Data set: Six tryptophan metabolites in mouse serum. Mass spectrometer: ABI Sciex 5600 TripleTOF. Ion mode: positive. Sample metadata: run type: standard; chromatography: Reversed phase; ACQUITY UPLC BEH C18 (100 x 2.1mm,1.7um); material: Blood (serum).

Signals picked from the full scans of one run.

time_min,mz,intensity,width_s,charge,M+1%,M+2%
0.16,172.956,2.1e2,14,-,-,-
0.16,246.863,1.6e2,12,-,-,-
0.24,214.111,5.9e1,33,-,-,-
0.28,296.860,2.3e2,12,-,-,-
0.28,322.872,1.2e2,26,-,-,-
0.28,113.059,4.7e1,21,-,-,-
0.32,253.836,3.2e2,21,-,-,-
0.32,357.188,2.1e2,21,-,-,-
0.32,185.924,1.8e2,12,-,-,-
0.32,129.957,1.6e2,14,-,-,-
0.32,223.909,1.3e2,26,-,-,-
0.32,336.129,1.2e2,7,-,-,-
0.32,105.957,1.0e2,10,-,-,-
0.32,315.141,9.9e1,19,-,-,-
0.32,313.905,9.9e1,24,-,-,-
0.32,139.111,6.6e1,33,-,-,-
0.32,82.014,6.1e1,36,-,-,-
0.36,191.936,1.3e2,17,-,-,-
0.40,359.201,1.4e2,29,-,-,-
0.44,409.279,1.2e2,19,-,-,-
0.44,351.237,1.2e2,26,-,-,-
0.44,229.107,7.9e1,14,-,-,-
0.48,398.761,2.3e2,12,-,-,-
0.48,304.890,1.6e2,57,-,-,-
0.48,392.817,1.4e2,45,-,-,-
0.48,193.920,1.2e2,24,-,-,-
0.48,446.121,1.0e2,26,-,-,-
0.48,387.204,1.0e2,33,-,-,-
0.48,115.963,8.4e1,17,-,-,-
0.48,130.159,6.7e1,55,-,-,-
0.48,108.960,5.6e1,38,-,-,-
0.48,127.976,5.5e1,17,-,-,-
0.52,241.886,4.4e2,12,-,-,-
0.52,251.185,2.3e2,21,-,-,-
0.52,255.833,1.7e2,12,-,-,-
0.52,447.291,1.6e2,10,-,-,-
0.52,245.100,1.4e2,10,-,-,-
0.52,293.198,1.3e2,74,-,-,-
0.52,261.132,1.2e2,17,-,-,-
0.52,196.913,1.0e2,24,-,-,-
